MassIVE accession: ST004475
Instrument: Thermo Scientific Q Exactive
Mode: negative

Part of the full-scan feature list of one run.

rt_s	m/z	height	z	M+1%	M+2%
369	361.187	9.1e4	-	-	-
369	163.024	9.0e4	-	-	-
369	165.028	8.5e4	-	-	-
369	352.213	8.3e4	-	-	-
369	433.244	7.9e4	-	-	-
369	389.218	7.3e4	-	-	-
369	535.291	6.2e4	-	-	-
369	194.988	6.1e4	-	-	-
369	137.028	5.4e4	-	-	-
369	333.192	5.4e4	-	-	-
369	261.134	5.1e4	-	-	-
369	459.260	4.7e4	-	-	-
369	199.134	4.4e4	-	-	-
369	493.265	4.4e4	-	-	-
369	491.286	4.1e4	-	-	-
369	165.067	3.8e4	-	-	-
370	113.061	3.6e5	-	-	-
370	155.071	3.3e5	-	-	-
370	164.039	2.4e5	-	-	-
370	141.000	2.0e5	-	-	-
370	97.066	1.9e5	-	-	-
370	379.197	1.9e5	1	20	-
370	305.160	1.6e5	-	-	-
370	99.045	1.6e5	-	-	-
370	246.042	1.5e5	-	-	-
370	317.160	1.3e5	-	-	-
370	168.066	1.2e5	-	-	-
370	286.102	1.1e5	-	-	-
370	215.065	9.7e4	-	-	-
370	111.045	9.1e4	-	-	-
370	357.192	8.2e4	-	-	-
370	299.150	8.1e4	-	-	-
370	293.176	7.7e4	-	-	-
370	118.041	7.6e4	-	-	-
370	377.218	7.5e4	-	-	-
370	347.171	7.4e4	-	-	-
370	320.092	6.9e4	-	-	-
370	477.270	6.9e4	-	-	-
370	165.041	6.9e4	-	-	-
370	97.029	6.3e4	-	-	-
370	449.239	5.9e4	-	-	-
370	345.156	5.8e4	-	-	-
370	335.090	5.8e4	-	-	-
370	243.124	5.8e4	-	-	-
370	141.125	5.6e4	-	-	-
370	532.982	5.5e4	-	-	-
370	217.108	5.5e4	-	-	-
370	387.202	5.4e4	-	-	-
370	511.275	5.3e4	-	-	-
370	435.260	4.9e4	-	-	-
370	359.207	4.9e4	-	-	-
370	331.176	4.9e4	-	-	-
370	121.066	4.7e4	-	-	-
370	417.213	4.7e4	-	-	-
370	108.046	4.6e4	-	-	-
370	124.052	4.5e4	-	-	-
370	247.118	4.5e4	-	-	-
370	551.307	4.3e4	-	-	-
370	337.187	4.1e4	-	-	-
370	401.218	4.0e4	-	-	-
370	118.010	4.0e4	-	-	-
370	459.327	2.3e5	1	30	-
370	363.203	2.2e5	-	-	-
370	311.169	1.7e5	-	-	-
370	437.239	1.5e5	-	-	-
370	325.184	1.3e5	-	-	-
370	421.244	1.2e5	-	-	-
370	375.202	1.0e5	-	-	-
370	244.130	8.0e4	-	-	-
370	335.171	7.9e4	-	-	-
370	393.213	7.8e4	-	-	-
370	453.234	7.6e4	-	-	-
370	495.281	7.4e4	-	-	-
370	301.166	7.2e4	-	-	-
370	405.213	7.0e4	-	-	-
370	275.150	6.8e4	-	-	-
370	150.056	6.6e4	-	-	-
370	277.129	6.1e4	-	-	-
370	507.280	5.8e4	-	-	-
370	435.223	5.8e4	-	-	-
370	403.234	5.7e4	-	-	-
370	395.192	5.5e4	-	-	-
370	345.192	5.4e4	-	-	-
370	451.255	5.3e4	-	-	-
370	463.254	5.1e4	-	-	-
370	153.092	5.1e4	-	-	-
370	139.077	4.9e4	-	-	-
370	249.016	4.9e4	-	-	-
370	167.071	4.7e4	-	-	-
370	461.239	4.3e4	-	-	-
370	315.145	4.3e4	-	-	-
370	680.957	4.2e4	-	-	-
370	196.011	4.1e4	-	-	-
370	289.129	4.0e4	-	-	-
370	195.102	3.9e4	-	-	-
370	431.228	3.9e4	-	-	-
370	83.001	3.8e4	-	-	-
370	473.275	3.7e4	-	-	-
370	158.082	3.7e4	-	-	-
370	125.061	3.6e4	-	-	-
371	279.092	3.3e5	1	15	-
371	193.065	1.1e5	-	-	-
371	450.980	6.6e4	-	-	-
371	131.091	6.0e4	-	-	-
371	373.187	4.1e4	-	-	-
371	163.062	3.8e4	-	-	-
371	139.077	3.7e4	-	-	-
371	139.040	3.6e4	-	-	-
372	156.912	1.4e5	-	-	-
372	215.051	1.1e5	-	-	-
372	128.045	1.1e5	-	-	-
372	87.020	7.0e4	-	-	-
372	163.941	7.0e4	-	-	-
372	129.976	6.4e4	-	-	-
372	239.060	5.1e4	-	-	-
372	347.103	4.6e4	-	-	-
372	151.051	4.4e4	-	-	-
372	177.092	4.2e4	-	-	-
372	159.002	3.7e5	-	-	-
372	105.955	3.2e5	-	-	-
372	148.906	1.0e5	-	-	-
372	224.165	7.7e4	-	-	-
372	149.024	6.5e4	-	-	-
372	162.940	6.3e4	-	-	-
372	146.024	5.7e4	-	-	-
372	112.923	5.2e4	-	-	-
372	213.077	5.1e4	-	-	-
372	269.212	4.5e4	-	-	-
372	418.325	4.5e4	-	-	-
372	165.939	4.0e4	-	-	-
372	303.145	3.9e4	-	-	-
372	300.009	3.8e4	-	-	-
373	136.040	4.7e4	-	-	-
373	195.077	4.7e4	-	-	-
373	141.178	7.1e4	-	-	-
373	147.963	6.8e4	-	-	-
373	122.035	3.7e4	-	-	-
374	165.038	3.5e5	-	-	-
374	148.970	9.9e4	-	-	-
374	168.002	6.8e4	-	-	-
374	196.073	4.5e4	-	-	-
374	119.947	3.9e4	-	-	-
374	164.042	1.7e5	-	-	-
374	368.977	6.3e4	-	-	-
374	122.061	3.9e4	-	-	-
375	101.981	8.7e4	-	-	-
375	103.025	8.2e4	-	-	-
376	106.041	6.2e4	-	-	-
376	132.930	5.6e4	-	-	-
376	122.025	4.9e4	-	-	-
377	253.086	1.2e5	-	-	-
377	135.971	9.5e4	-	-	-
377	88.004	2.6e5	-	-	-
377	150.921	2.0e5	-	-	-
377	119.976	1.7e5	-	-	-
377	157.994	1.2e5	-	-	-
377	152.919	9.3e4	-	-	-
377	204.970	4.6e4	-	-	-
378	130.061	2.6e5	-	-	-
378	159.939	1.8e5	-	-	-
378	124.984	1.5e5	-	-	-
378	191.020	6.1e4	-	-	-
378	161.885	4.5e4	-	-	-
378	142.925	3.7e4	-	-	-
379	158.939	2.8e5	-	-	-
379	161.936	6.0e4	-	-	-
379	200.023	4.6e4	-	-	-
379	167.071	4.3e4	-	-	-
379	130.931	1.2e5	-	-	-
379	213.015	5.8e4	-	-	-
379	125.036	5.6e4	-	-	-
379	196.025	3.6e4	-	-	-
380	125.946	8.8e4	-	-	-
380	145.006	7.9e4	-	-	-
380	232.975	7.7e4	-	-	-
380	72.009	7.1e4	-	-	-
380	123.946	1.4e5	-	-	-
380	203.023	1.4e5	-	-	-
380	145.117	1.0e5	-	-	-
380	141.000	9.3e4	-	-	-
380	141.894	6.4e4	-	-	-
380	101.072	5.3e4	-	-	-
380	153.031	3.6e4	-	-	-
381	92.975	1.8e5	-	-	-
381	172.958	6.3e4	-	-	-
381	117.929	6.0e4	-	-	-
381	164.984	4.6e4	-	-	-
381	112.999	4.4e4	-	-	-
381	166.051	3.6e4	-	-	-
382	168.013	7.7e4	-	-	-
382	413.053	3.7e4	-	-	-
382	94.965	3.5e4	-	-	-
382	103.004	3.2e5	-	-	-
382	127.040	1.1e5	-	-	-
382	123.859	1.0e5	-	-	-
382	167.044	8.3e4	-	-	-
382	125.855	7.5e4	-	-	-
382	146.059	7.4e4	-	-	-
382	161.885	5.8e4	-	-	-
382	122.025	5.4e4	-	-	-
382	256.995	4.6e4	-	-	-
382	269.889	3.6e4	-	-	-
383	234.976	2.4e5	-	-	-
383	218.006	2.0e5	-	-	-
383	125.945	1.2e5	-	-	-
383	137.036	7.8e4	-	-	-
383	165.040	6.9e4	-	-	-
383	286.974	6.8e4	-	-	-
383	233.103	6.7e4	-	-	-
383	331.050	6.0e4	-	-	-
383	204.970	4.6e4	-	-	-
383	201.983	4.2e4	-	-	-
383	197.055	3.8e4	-	-	-
383	158.989	1.5e5	-	-	-
383	249.047	1.0e5	-	-	-
383	202.029	6.3e4	-	-	-
383	352.945	4.0e4	-	-	-
384	143.046	2.2e5	-	-	-
384	139.015	3.7e4	-	-	-
384	123.858	1.6e5	-	-	-
384	125.854	1.2e5	-	-	-
384	145.006	1.1e5	-	-	-
384	161.082	9.0e4	-	-	-
384	118.993	3.5e4	-	-	-
385	99.926	2.3e5	-	-	-
385	116.035	1.1e5	-	-	-
385	147.066	1.0e5	-	-	-
385	124.899	5.4e4	-	-	-
385	135.030	5.0e4	-	-	-
385	235.973	4.8e4	-	-	-
385	146.054	3.9e4	-	-	-
385	97.041	3.9e4	-	-	-
385	191.092	3.7e4	-	-	-
386	105.955	2.7e5	-	-	-
386	103.040	2.6e5	-	-	-
386	159.887	1.2e5	-	-	-
386	182.920	9.1e4	-	-	-
386	213.150	5.7e4	-	-	-
386	291.145	5.5e4	-	-	-
386	110.025	5.3e4	-	-	-
386	313.113	4.9e4	-	-	-
386	219.007	4.2e4	-	-	-
386	111.009	3.8e4	-	-	-
386	159.066	2.7e5	-	-	-
386	143.915	1.7e5	-	-	-
386	202.026	1.3e5	-	-	-
386	177.077	1.1e5	-	-	-
386	220.996	7.0e4	-	-	-
386	126.020	4.9e4	-	-	-
386	183.005	4.3e4	-	-	-
386	143.892	3.9e4	-	-	-
387	133.051	1.5e5	-	-	-
387	125.945	1.3e5	-	-	-
387	130.051	6.9e4	-	-	-
387	289.039	4.2e4	-	-	-
387	104.069	3.6e4	-	-	-
387	177.040	3.6e4	-	-	-
387	174.992	2.4e5	-	-	-
387	139.897	2.1e5	-	-	-
387	184.919	7.1e4	-	-	-
388	136.862	2.0e5	-	-	-
388	259.119	1.3e5	-	-	-
388	215.092	1.2e5	-	-	-
388	164.035	5.8e4	-	-	-
388	273.134	5.3e4	-	-	-
388	272.086	4.2e4	-	-	-
388	203.869	3.8e4	-	-	-
389	186.038	2.8e5	-	-	-
389	157.871	1.7e5	-	-	-
389	231.087	7.3e4	-	-	-
389	94.972	6.6e4	-	-	-
389	144.030	5.1e4	-	-	-
389	268.041	5.0e4	-	-	-
389	157.872	2.7e5	-	-	-
389	159.869	1.2e5	-	-	-
389	102.020	5.6e4	-	-	-
390	138.860	1.6e5	-	-	-
390	141.895	8.3e4	-	-	-
390	163.908	3.6e4	-	-	-
390	225.796	3.4e5	-	-	-
390	224.803	3.2e5	-	-	-
390	226.801	1.5e5	-	-	-
390	178.815	7.5e4	-	-	-
390	176.817	6.9e4	-	-	-
390	181.014	6.0e4	-	-	-
390	246.005	5.0e4	-	-	-
390	181.135	4.5e4	-	-	-
390	203.930	3.9e4	-	-	-
390	163.061	3.8e4	-	-	-
391	189.013	1.9e5	-	-	-
391	152.986	9.6e4	-	-	-
391	105.039	9.6e4	-	-	-
391	124.007	8.4e4	-	-	-
391	201.113	7.3e4	-	-	-
391	227.794	6.5e4	-	-	-
391	145.006	5.2e4	-	-	-
391	228.799	4.7e4	-	-	-
391	145.971	3.6e4	-	-	-
391	137.905	1.1e5	-	-	-
391	132.966	8.5e4	-	-	-
392	183.898	6.3e4	-	-	-
393	128.940	6.9e4	-	-	-
393	179.919	6.4e4	-	-	-
393	245.845	2.6e5	-	-	-
393	247.843	2.4e5	-	-	-
393	236.879	2.0e5	-	-	-
393	132.965	2.0e5	-	-	-
393	238.877	1.8e5	-	-	-
393	249.840	7.5e4	-	-	-
393	83.001	5.5e4	-	-	-
394	227.937	1.2e5	-	-	-
394	202.072	6.1e4	-	-	-
394	133.064	1.8e5	-	-	-
394	217.108	5.9e4	-	-	-
394	106.041	5.5e4	-	-	-
394	105.019	4.9e4	-	-	-
394	139.904	4.4e4	-	-	-
395	140.035	1.2e5	-	-	-
395	166.996	6.4e4	-	-	-
395	154.942	5.3e4	-	-	-
395	162.960	4.4e4	-	-	-
395	240.876	4.1e4	-	-	-
395	246.043	4.0e4	-	-	-
395	100.040	3.6e4	-	-	-
396	133.063	2.9e5	-	-	-
396	184.025	7.8e4	-	-	-
396	174.932	4.2e4	-	-	-
396	96.046	9.6e4	-	-	-
396	171.066	8.4e4	-	-	-
396	229.108	3.7e4	-	-	-
397	84.022	3.7e4	-	-	-
398	134.866	3.8e5	-	-	-
398	123.858	1.6e5	-	-	-
398	122.025	5.3e4	-	-	-
399	159.011	4.3e4	-	-	-
399	127.077	4.2e4	-	-	-
399	288.120	4.4e4	-	-	-
399	218.828	3.5e4	-	-	-
400	168.028	2.8e5	-	-	-
400	72.993	1.0e5	-	-	-
400	103.059	4.0e4	-	-	-
400	236.988	3.7e4	-	-	-
400	214.833	3.5e5	-	-	-
400	187.097	2.1e5	1	9	-
400	228.049	1.4e5	-	-	-
400	217.992	4.0e4	-	-	-
400	141.035	3.7e4	-	-	-
400	144.030	3.5e4	-	-	-
401	212.835	4.0e5	-	-	-
401	216.830	1.2e5	-	-	-
401	243.010	1.2e5	-	-	-
401	157.051	9.4e4	-	-	-
401	203.092	6.1e4	-	-	-
401	424.579	4.3e4	-	-	-
401	166.023	3.6e4	-	-	-
401	279.035	3.6e4	-	-	-
401	290.023	4.4e4	-	-	-
402	129.039	5.0e4	-	-	-
403	133.064	2.9e5	-	-	-
403	254.034	3.6e4	-	-	-
403	123.947	1.5e5	-	-	-
403	231.023	7.6e4	-	-	-
403	146.103	6.4e4	-	-	-
403	148.050	5.1e4	-	-	-
403	187.109	3.7e4	-	-	-
404	86.025	7.0e4	-	-	-
404	99.028	9.2e4	-	-	-
404	321.087	7.9e4	-	-	-
404	348.087	7.8e4	-	-	-
404	303.145	3.7e4	-	-	-
405	165.019	4.0e5	-	-	-
405	169.850	1.2e5	-	-	-
405	272.089	6.8e4	-	-	-
405	115.044	5.3e4	-	-	-
406	205.072	1.4e5	-	-	-
406	201.077	9.5e4	-	-	-
406	307.080	3.4e5	1	11	-
406	125.945	1.2e5	-	-	-
406	125.855	1.0e5	-	-	-
406	263.114	4.5e4	-	-	-
406	237.084	4.3e4	-	-	-
407	328.058	2.8e5	-	-	-
407	308.072	1.3e5	-	-	-
407	187.108	4.8e4	-	-	-
407	173.045	1.3e5	-	-	-
407	187.061	1.0e5	-	-	-
407	173.082	9.7e4	-	-	-
407	398.120	9.5e4	-	-	-
407	101.061	8.7e4	-	-	-
408	304.061	4.1e4	-	-	-
409	219.087	7.9e4	-	-	-
409	187.109	5.0e4	-	-	-
411	83.049	5.5e4	-	-	-
411	148.991	5.3e4	-	-	-
411	87.045	1.0e5	-	-	-
411	167.851	8.7e4	-	-	-
411	189.077	6.3e4	-	-	-
412	141.071	3.8e5	-	-	-
412	133.064	1.0e5	-	-	-
412	132.966	1.0e5	-	-	-
